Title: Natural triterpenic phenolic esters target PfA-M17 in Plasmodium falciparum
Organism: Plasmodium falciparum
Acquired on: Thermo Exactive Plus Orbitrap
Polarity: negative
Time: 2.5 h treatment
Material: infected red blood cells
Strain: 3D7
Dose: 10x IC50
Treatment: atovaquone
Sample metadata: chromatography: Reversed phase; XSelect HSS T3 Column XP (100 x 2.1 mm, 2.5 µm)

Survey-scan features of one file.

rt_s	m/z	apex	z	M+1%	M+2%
1189	439.279	6.3e5	-	-	-
1189	424.353	6.2e5	-	-	-
1189	407.266	5.2e5	-	-	-
1189	605.451	4.6e5	-	-	-
1190	405.251	1.8e6	1	17	29
1190	308.222	2.2e6	1	19	-
1190	295.238	2.1e6	1	19	-
1190	369.311	1.9e6	1	23	-
1190	250.144	5.8e5	-	-	-
1191	283.190	1.9e6	1	16	-
1191	361.236	3.8e5	-	-	-
1191	379.259	1.3e6	1	22	-
1191	388.269	1.2e6	1	23	-
1191	372.229	1.2e6	-	-	-
1191	403.271	8.9e5	1	22	37
1191	372.293	4.9e5	-	-	-
1191	340.259	4.4e5	-	-	-
1191	308.199	4.3e5	-	-	-
1191	424.305	4.3e5	-	-	-
1192	320.222	3.8e6	1	20	-
1192	277.143	3.4e6	1	15	-
1192	453.368	1.1e6	1	29	-
1192	321.217	9.1e5	-	-	-
1192	578.415	7.4e5	-	-	-
1192	331.215	5.4e5	-	-	-
1192	409.342	3.9e6	1	27	-
1192	427.316	2.5e6	1	24	-
1192	298.220	4.8e5	-	-	-
1192	392.316	3.9e5	-	-	-
1192	360.273	3.7e5	-	-	-
1193	356.279	1.1e6	-	-	-
1193	361.261	4.1e5	-	-	-
1193	386.309	4.0e5	-	-	-
1193	281.175	3.7e5	-	-	-
1194	302.232	1.9e6	1	18	-
1194	378.227	1.8e6	1	21	-
1194	348.217	1.2e6	-	-	-
1194	263.164	6.2e5	-	-	-
1194	252.160	2.4e6	1	15	-
1194	332.222	1.8e6	1	21	-
